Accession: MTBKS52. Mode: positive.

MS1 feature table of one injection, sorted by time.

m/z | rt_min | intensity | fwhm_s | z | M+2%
513.827 | 17.99 | 1.0e1 | 6 | - | -
112.520 | 17.99 | 8.1e0 | 4 | - | -
275.901 | 18.00 | 4.9e1 | 9 | - | -
276.904 | 18.00 | 2.6e1 | 7 | - | -
131.973 | 18.00 | 1.6e1 | 11 | - | -
102.093 | 18.00 | 1.3e1 | 8 | - | -
171.999 | 18.01 | 4.6e1 | 8 | - | -
412.787 | 18.01 | 1.0e1 | 4 | - | -
453.791 | 18.02 | 5.0e1 | 7 | - | -
112.019 | 18.02 | 2.8e1 | 3 | - | -
158.008 | 18.03 | 1.8e1 | 6 | - | -
125.970 | 18.03 | 1.3e1 | 3 | - | -
148.479 | 18.03 | 1.2e1 | 5 | - | -
597.651 | 18.04 | 1.9e1 | 5 | - | -
180.994 | 18.04 | 1.6e1 | 5 | - | -
117.962 | 18.04 | 1.4e1 | 3 | - | -
362.804 | 18.04 | 8.9e0 | 5 | - | -
160.975 | 18.04 | 8.8e0 | 3 | - | -
185.988 | 18.05 | 4.5e1 | 7 | - | -
218.872 | 18.05 | 1.4e1 | 5 | - | -
213.896 | 18.05 | 1.2e1 | 3 | - | -
156.000 | 18.05 | 3.6e1 | 5 | - | -
144.987 | 18.05 | 2.0e1 | 4 | - | -
117.939 | 18.05 | 1.6e1 | 4 | - | -
318.810 | 18.06 | 3.1e1 | 5 | - | -
140.963 | 18.06 | 2.1e1 | 4 | - | -
552.645 | 18.06 | 9.1e0 | 3 | - | -
244.877 | 18.07 | 2.3e1 | 8 | - | -
183.995 | 18.07 | 2.3e1 | 5 | - | -
238.374 | 18.07 | 1.5e1 | 5 | - | -
525.730 | 18.08 | 1.4e1 | 4 | - | -
115.970 | 18.09 | 4.0e1 | 11 | - | -
509.730 | 18.09 | 2.2e1 | 11 | - | -
112.017 | 18.10 | 2.2e1 | 2 | - | -
288.899 | 18.10 | 1.5e1 | 4 | - | -
131.936 | 18.10 | 1.2e1 | 5 | - | -
316.797 | 18.10 | 1.1e1 | 3 | - | -
218.878 | 18.11 | 1.2e1 | 3 | - | -
137.993 | 18.12 | 1.3e1 | 7 | - | -
108.968 | 18.12 | 1.1e1 | 9 | - | -
241.892 | 18.13 | 2.6e1 | 6 | - | -
153.960 | 18.13 | 1.0e1 | 5 | - | -
141.001 | 18.14 | 1.2e1 | 7 | - | -
481.723 | 18.14 | 1.0e1 | 8 | - | -
143.965 | 18.15 | 4.4e1 | 13 | - | -
140.969 | 18.15 | 2.5e1 | 3 | - | -
291.862 | 18.16 | 1.5e1 | 4 | - | -
410.789 | 18.16 | 1.5e1 | 9 | - | -
186.428 | 18.16 | 9.1e0 | 6 | - | -
480.734 | 18.16 | 2.7e1 | 4 | - | -
338.851 | 18.16 | 1.3e1 | 4 | - | -
185.925 | 18.16 | 1.0e1 | 6 | - | -
318.808 | 18.17 | 2.8e1 | 5 | - | -
180.998 | 18.17 | 8.1e0 | 5 | - | -
185.990 | 18.20 | 3.7e1 | 9 | - | -
158.014 | 18.20 | 1.0e1 | 4 | - | -
100.511 | 18.21 | 1.3e1 | 4 | - | -
338.859 | 18.21 | 1.0e1 | 5 | - | -
453.788 | 18.23 | 1.9e1 | 5 | - | -
304.898 | 18.25 | 2.3e1 | 6 | - | -
156.010 | 18.25 | 1.3e1 | 4 | - | -
414.751 | 18.25 | 1.0e1 | 7 | - | -
149.957 | 18.27 | 1.6e1 | 6 | - | -
201.017 | 18.27 | 2.5e1 | 6 | - | -
144.988 | 18.27 | 1.1e1 | 2 | - | -
263.872 | 18.28 | 2.9e1 | 13 | - | -
256.894 | 18.28 | 1.4e1 | 5 | - | -
111.978 | 18.29 | 3.7e1 | 3 | - | -
100.514 | 18.29 | 9.1e0 | 3 | - | -
287.899 | 18.30 | 2.8e1 | 5 | - | -
135.952 | 18.30 | 8.1e0 | 5 | - | -
129.960 | 18.31 | 8.1e0 | 5 | - | -
408.800 | 18.32 | 3.0e1 | 7 | - | -
193.930 | 18.32 | 1.8e1 | 5 | - | -
141.016 | 18.32 | 8.1e0 | 3 | - | -
118.949 | 18.33 | 1.9e1 | 4 | - | -
182.986 | 18.35 | 5.1e1 | 5 | - | -
158.002 | 18.35 | 1.1e1 | 6 | - | -
303.897 | 18.36 | 1.7e1 | 6 | - | -
218.874 | 18.36 | 9.7e0 | 7 | - | -
100.510 | 18.37 | 9.1e0 | 6 | - | -
102.095 | 18.38 | 1.4e1 | 4 | - | -
234.958 | 18.38 | 8.1e0 | 3 | - | -
101.974 | 18.39 | 1.0e1 | 3 | - | -
363.802 | 18.40 | 1.8e1 | 7 | - | -
100.938 | 18.40 | 1.4e1 | 11 | - | -
258.896 | 18.42 | 5.6e1 | 5 | - | -
111.979 | 18.43 | 2.2e1 | 7 | - | -
193.925 | 18.43 | 2.0e1 | 5 | - | -
156.016 | 18.43 | 1.0e1 | 5 | - | -
305.907 | 18.43 | 1.5e1 | 4 | - | -
117.941 | 18.45 | 3.0e1 | 8 | - | -
304.900 | 18.45 | 1.1e1 | 3 | - | -
263.875 | 18.46 | 2.0e1 | 9 | - | -
102.093 | 18.46 | 1.3e1 | 5 | - | -
201.012 | 18.48 | 1.6e1 | 6 | - | -
160.993 | 18.48 | 1.3e1 | 4 | - | -
141.000 | 18.48 | 8.3e0 | 3 | - | -
111.031 | 18.49 | 9.1e0 | 4 | - | -
114.969 | 18.51 | 2.1e1 | 5 | - | -
154.970 | 18.51 | 1.1e1 | 5 | - | -
185.986 | 18.52 | 1.9e1 | 5 | - | -
112.963 | 18.52 | 9.1e0 | 3 | - | -
408.805 | 18.53 | 1.8e1 | 8 | - | -
287.892 | 18.54 | 1.7e1 | 3 | - | -
156.019 | 18.54 | 1.0e1 | 6 | - | -
107.072 | 18.54 | 8.2e0 | 5 | - | -
246.866 | 18.55 | 3.3e1 | 6 | - | -
135.951 | 18.56 | 2.1e1 | 8 | - | -
241.891 | 18.56 | 1.3e1 | 5 | - | -
100.936 | 18.58 | 1.4e1 | 7 | - | -
111.033 | 18.58 | 8.1e0 | 2 | - | -
201.012 | 18.62 | 1.4e1 | 5 | - | -
139.968 | 18.64 | 3.8e1 | 9 | - | -
143.966 | 18.64 | 3.7e1 | 4 | - | -
145.964 | 18.64 | 2.3e1 | 4 | - | -
117.939 | 18.65 | 2.9e1 | 10 | - | -
111.977 | 18.65 | 1.2e1 | 6 | - | -
263.879 | 18.66 | 2.0e1 | 4 | - | -
107.956 | 18.68 | 1.3e1 | 17 | - | -
186.964 | 18.69 | 2.9e1 | 6 | - | -
115.970 | 18.69 | 1.2e1 | 3 | - | -
128.959 | 18.70 | 3.6e1 | 3 | - | -
145.947 | 18.70 | 3.1e1 | 5 | - | -
155.008 | 18.70 | 2.5e1 | 2 | - | -
182.989 | 18.70 | 2.1e1 | 7 | - | -
184.995 | 18.70 | 9.1e0 | 3 | - | -
246.871 | 18.71 | 2.8e1 | 7 | - | -
159.974 | 18.71 | 2.5e1 | 13 | - | -
163.941 | 18.71 | 9.1e0 | 4 | - | -
135.951 | 18.72 | 2.5e1 | 11 | - | -
512.818 | 18.74 | 9.1e0 | 4 | - | -
116.956 | 18.74 | 8.1e0 | 2 | - | -
107.960 | 18.75 | 1.0e1 | 5 | - | -
408.802 | 18.76 | 1.7e1 | 8 | - | -
128.956 | 18.76 | 3.5e1 | 2 | - | -
262.860 | 18.76 | 8.6e0 | 4 | - | -
155.010 | 18.79 | 2.8e1 | 4 | - | -
158.969 | 18.81 | 5.3e1 | 32 | - | -
154.972 | 18.81 | 1.3e1 | 6 | - | -
144.968 | 18.81 | 9.1e0 | 4 | - | -
146.940 | 18.82 | 1.8e1 | 10 | - | -
100.936 | 18.82 | 1.5e1 | 4 | - | -
163.946 | 18.85 | 1.5e1 | 4 | - | -
130.974 | 18.86 | 2.8e1 | 8 | - | -
135.952 | 18.87 | 2.5e1 | 5 | - | -
263.876 | 18.87 | 1.7e1 | 7 | - | -
143.965 | 18.87 | 3.4e1 | 24 | - | -
128.957 | 18.87 | 3.0e1 | 12 | - | -
139.972 | 18.88 | 3.1e1 | 8 | - | -
193.925 | 18.88 | 8.1e0 | 4 | - | -
258.890 | 18.90 | 1.9e1 | 4 | - | -
163.941 | 18.92 | 1.2e1 | 4 | - | -
142.968 | 18.94 | 3.9e1 | 4 | - | -
155.007 | 18.94 | 3.2e1 | 7 | - | -
201.016 | 18.94 | 1.0e1 | 5 | - | -
160.992 | 18.97 | 1.5e1 | 18 | - | -
281.061 | 19.00 | 9.1e0 | 4 | - | -
146.947 | 19.01 | 1.8e1 | 4 | - | -
363.800 | 19.01 | 1.0e1 | 4 | - | -
107.956 | 19.02 | 1.5e1 | 14 | - | -
114.970 | 19.03 | 1.0e1 | 5 | - | -
241.900 | 19.03 | 9.1e0 | 4 | - | -
145.938 | 19.04 | 2.8e1 | 6 | - | -
139.968 | 19.05 | 3.2e1 | 5 | - | -
130.973 | 19.05 | 2.4e1 | 5 | - | -
246.867 | 19.05 | 1.3e1 | 10 | - | -
135.953 | 19.08 | 2.9e1 | 5 | - | -
186.964 | 19.09 | 1.6e1 | 3 | - | -
117.940 | 19.09 | 3.9e1 | 41 | - | -
149.960 | 19.11 | 9.1e0 | 6 | - | -
100.939 | 19.13 | 1.2e1 | 3 | - | -
118.946 | 19.14 | 4.8e1 | 7 | - | -
128.958 | 19.14 | 2.2e1 | 7 | - | -
262.871 | 19.14 | 1.1e1 | 3 | - | -
135.950 | 19.15 | 3.3e1 | 10 | - | -
145.935 | 19.16 | 3.0e1 | 7 | - | -
146.943 | 19.16 | 1.6e1 | 7 | - | -
102.092 | 19.16 | 1.3e1 | 4 | - | -
186.964 | 19.19 | 1.5e1 | 3 | - | -
163.948 | 19.19 | 1.4e1 | 14 | - | -
159.971 | 19.21 | 1.5e1 | 11 | - | -
107.954 | 19.21 | 1.3e1 | 7 | - | -
142.968 | 19.22 | 2.2e1 | 6 | - | -
107.951 | 19.22 | 1.1e1 | 4 | - | -
160.998 | 19.23 | 1.6e1 | 6 | - | -
128.955 | 19.24 | 2.0e1 | 4 | - | -
102.095 | 19.24 | 1.7e1 | 5 | - | -
135.952 | 19.27 | 3.1e1 | 11 | - | -
258.879 | 19.30 | 1.1e1 | 6 | - | -
128.957 | 19.33 | 2.5e1 | 10 | - | -
146.949 | 19.34 | 1.4e1 | 3 | - | -
107.953 | 19.36 | 1.2e1 | 4 | - | -
107.070 | 19.36 | 8.1e0 | 6 | - | -
113.971 | 19.36 | 4.4e1 | 4 | - | -
142.968 | 19.36 | 2.5e1 | 3 | - | -
143.968 | 19.38 | 2.3e1 | 4 | - | -
145.937 | 19.41 | 3.7e1 | 5 | - | -
102.097 | 19.42 | 1.2e1 | 3 | - | -
